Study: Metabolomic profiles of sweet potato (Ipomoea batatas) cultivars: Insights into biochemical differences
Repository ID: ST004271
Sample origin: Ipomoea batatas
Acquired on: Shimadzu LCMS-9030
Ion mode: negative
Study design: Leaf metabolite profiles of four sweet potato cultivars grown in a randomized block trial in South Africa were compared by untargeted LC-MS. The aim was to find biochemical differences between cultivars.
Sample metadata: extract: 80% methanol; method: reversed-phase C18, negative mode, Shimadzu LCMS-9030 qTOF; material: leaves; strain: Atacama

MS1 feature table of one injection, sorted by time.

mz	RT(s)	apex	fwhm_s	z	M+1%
562.9111	389	1.3e3	5	-	-
551.9847	389	1.2e3	1	-	-
566.2796	389	1.1e3	3	-	-
559.8722	390	3.3e3	5	-	-
560.8932	390	3.1e3	7	-	-
555.2731	390	2.9e3	11	-	-
579.0938	390	2.1e3	3	1	42
551.8428	390	1.6e3	3	-	-
561.4838	390	1.4e3	5	3	97
561.2233	390	1.2e3	2	3	128
560.6687	390	1.1e3	5	-	-
570.2820	390	1.1e3	7	-	-
549.9093	390	1.0e3	1	-	-
559.9291	390	3.5e3	5	-	-
559.6214	390	3.3e3	2	-	-
549.8311	390	1.4e3	4	-	-
580.9708	390	1.3e3	1	-	-
253.0931	390	1.3e3	6	-	-
868.3943	390	1.2e3	5	-	-
549.8634	390	1.2e3	2	2	92
626.3025	390	1.1e3	6	-	-
560.9509	390	3.3e3	6	-	-
561.9761	390	1.6e3	12	-	-
551.3592	390	1.3e3	2	3	52
550.9334	390	1.3e3	5	-	-
550.7681	390	1.1e3	5	-	-
559.0721	390	1.1e3	2	-	-
556.7428	390	1.1e3	2	-	-
550.7388	390	1.1e3	5	-	-
552.3677	390	1.0e3	3	-	-
550.7118	390	1.0e3	3	2	81
560.0832	390	3.1e3	6	2	51
560.1946	390	3.1e3	5	3	58
559.7812	390	3.0e3	6	2	89
559.7248	390	2.6e3	5	3	99
561.0695	390	2.6e3	7	1	54
561.0361	390	2.6e3	7	-	-
560.9775	390	2.5e3	7	-	-
560.2250	390	2.5e3	5	2	94
560.7540	390	1.9e3	6	-	-
561.1066	390	1.8e3	6	-	-
550.7994	390	1.8e3	5	-	-
593.1840	390	1.4e3	1	-	-
560.6130	390	1.4e3	5	-	-
562.1116	390	1.3e3	4	-	-
729.2475	390	1.2e3	19	-	-
594.2254	390	1.1e3	4	-	-
406.2607	391	3.9e3	6	-	-
559.9827	391	3.8e3	4	-	-
560.0313	391	3.3e3	6	2	55
560.8720	391	3.2e3	7	-	-
560.8413	391	3.0e3	7	-	-
625.2994	391	2.6e3	13	-	-
560.2472	391	2.5e3	5	3	65
602.1968	391	2.2e3	10	-	-
561.8962	391	1.7e3	7	-	-
550.8497	391	1.6e3	3	-	-
593.2321	391	1.2e3	3	-	-
278.2210	391	3.1e3	6	-	-
559.9518	391	3.0e3	5	-	-
578.1818	391	1.7e3	4	-	-
501.1455	391	1.7e3	7	2	56
550.2112	391	1.4e3	1	-	-
549.6815	391	1.3e3	3	3	144
573.2465	391	1.1e3	4	-	-
593.3521	391	9.9e2	6	-	-
552.9282	391	9.8e2	4	-	-
560.9219	391	3.3e3	6	2	54
561.0050	391	2.8e3	6	-	-
549.7749	391	2.0e3	6	-	-
561.4522	391	1.6e3	14	-	-
561.5174	391	1.3e3	5	-	-
556.6725	391	1.1e3	2	-	-
610.2351	391	1.1e3	11	-	-
559.6577	391	4.1e3	3	2	76
560.5569	391	1.8e3	5	-	-
560.4758	391	1.6e3	6	-	-
561.8737	391	1.4e3	6	-	-
551.0258	391	1.3e3	4	-	-
549.9689	391	1.2e3	4	-	-
560.1110	392	3.2e3	5	-	-
551.9225	392	2.0e3	3	-	-
561.9247	392	1.5e3	7	2	87
561.2576	392	1.4e3	6	-	-
549.9863	392	1.3e3	1	-	-
504.2995	392	1.2e3	8	-	-
556.7744	392	2.1e3	2	-	-
561.2005	392	1.7e3	5	-	-
562.4624	392	1.3e3	12	-	-
407.2635	392	1.2e3	6	-	-
552.0579	392	1.1e3	3	-	-
578.1589	392	2.6e3	3	-	-
577.0571	392	2.1e3	3	-	-
561.4018	392	1.9e3	8	-	-
549.8084	392	1.3e3	3	-	-
542.2516	392	2.7e3	10	-	-
550.9913	392	1.3e3	5	-	-
562.0374	392	1.3e3	7	-	-
556.2758	392	1.2e3	5	-	-
562.9845	392	1.1e3	12	2	80
723.4608	392	1.1e3	4	-	-
561.9467	393	2.1e3	3	-	-
577.9725	393	1.6e3	3	-	-
779.3071	393	1.2e3	3	-	-
603.3395	393	1.1e3	13	-	-
550.8281	393	1.1e3	2	-	-
687.2325	393	3.6e3	6	1	64
562.5399	393	1.4e3	3	3	62
958.5403	393	1.1e3	9	-	-
415.1465	393	9.9e2	6	-	-
577.0978	393	3.0e3	2	-	-
364.2499	393	2.8e3	6	1	33
654.2370	393	1.2e3	8	-	-
551.8066	393	1.2e3	2	-	-
604.1954	394	1.0e3	11	-	-
630.3037	394	2.5e3	7	-	-
397.1359	394	2.4e3	5	-	-
737.2258	394	1.5e3	6	1	48
511.2088	394	1.3e3	9	-	-
782.3436	394	1.2e3	5	-	-
724.1860	394	1.2e3	2	-	-
556.2671	394	1.2e3	1	-	-
727.3922	394	1.1e3	5	-	-
680.2100	394	1.1e3	13	-	-
577.8269	394	9.8e2	1	-	-
499.2692	394	3.0e3	8	-	-
564.3238	394	2.7e3	7	-	-
725.2093	394	2.0e3	2	1	43
777.3589	394	1.5e3	6	-	-
725.3102	394	1.3e3	3	-	-
277.1692	394	1.1e3	1	-	-
541.2705	394	1.0e3	9	-	-
578.1495	394	1.5e3	2	-	-
725.1685	394	1.3e3	2	-	-
715.2400	394	1.3e3	3	-	-
577.6747	394	1.3e3	1	-	-
559.1461	394	1.2e3	3	-	-
557.2751	394	1.1e3	6	-	-
823.4354	395	1.5e3	7	1	44
781.3407	395	3.2e3	5	-	-
740.3724	395	1.9e3	6	-	-
689.2351	395	1.6e3	5	1	35
859.3578	395	1.4e3	6	-	-
551.8523	395	1.3e3	3	-	-
777.3000	395	1.1e3	6	-	-
277.1444	395	9.9e2	2	-	-
525.2842	395	1.1e3	5	-	-
549.4543	395	9.9e2	10	-	-
577.1525	395	4.0e3	1	-	-
614.2873	395	1.9e3	10	-	-
354.2039	395	1.0e3	7	-	-
776.3570	396	4.0e3	6	-	-
760.3625	396	2.3e3	6	1	36
774.3770	396	1.7e3	6	-	-
559.9214	396	1.7e3	2	-	-
793.3755	396	1.5e3	6	-	-
519.2713	396	2.5e3	7	-	-
843.3416	396	1.6e3	6	-	-
550.4289	396	1.3e3	1	-	-
776.2954	396	1.2e3	4	-	-
535.3136	396	2.9e3	5	1	35
989.5563	396	1.6e3	5	-	-
550.4098	396	1.1e3	2	-	-
450.2640	396	1.0e3	8	-	-
560.0236	396	2.3e3	2	-	-
578.1494	396	1.2e3	1	-	-
552.0055	396	1.1e3	3	-	-
549.9376	396	1.0e3	1	-	-
724.4856	396	1.0e3	1	-	-
419.2211	397	2.9e3	8	1	31
550.9337	397	1.0e3	5	-	-
560.4190	397	1.0e3	2	-	-
725.1227	397	1.4e3	5	-	-
608.2310	397	1.3e3	7	-	-
557.1640	397	1.1e3	5	-	-
679.2720	397	1.0e3	5	-	-
559.9844	397	2.7e3	4	-	-
560.1665	397	2.2e3	4	2	45
551.0616	397	1.0e3	4	-	-
549.7260	397	1.0e3	2	-	-
559.4391	398	2.7e3	2	-	-
559.8990	398	2.2e3	5	-	-
577.1605	398	1.9e3	1	-	-
947.5434	398	1.5e3	4	1	94
550.8269	398	1.2e3	4	-	-
825.4849	398	4.0e3	7	1	49
559.4972	398	3.0e3	4	1	34
559.9287	398	2.6e3	4	-	-
559.8655	398	2.4e3	2	3	84
560.0320	398	2.1e3	5	2	57
560.1098	398	2.1e3	4	-	-
561.1720	398	1.4e3	3	-	-
773.3392	398	1.1e3	2	-	-
561.3690	398	1.1e3	1	-	-
489.1800	398	1.1e3	6	-	-
613.2913	398	1.5e3	13	-	-
552.0368	398	9.9e2	3	-	-
627.3018	398	2.5e3	6	-	-
560.7809	398	2.4e3	3	-	-
277.1561	398	2.0e3	3	-	-
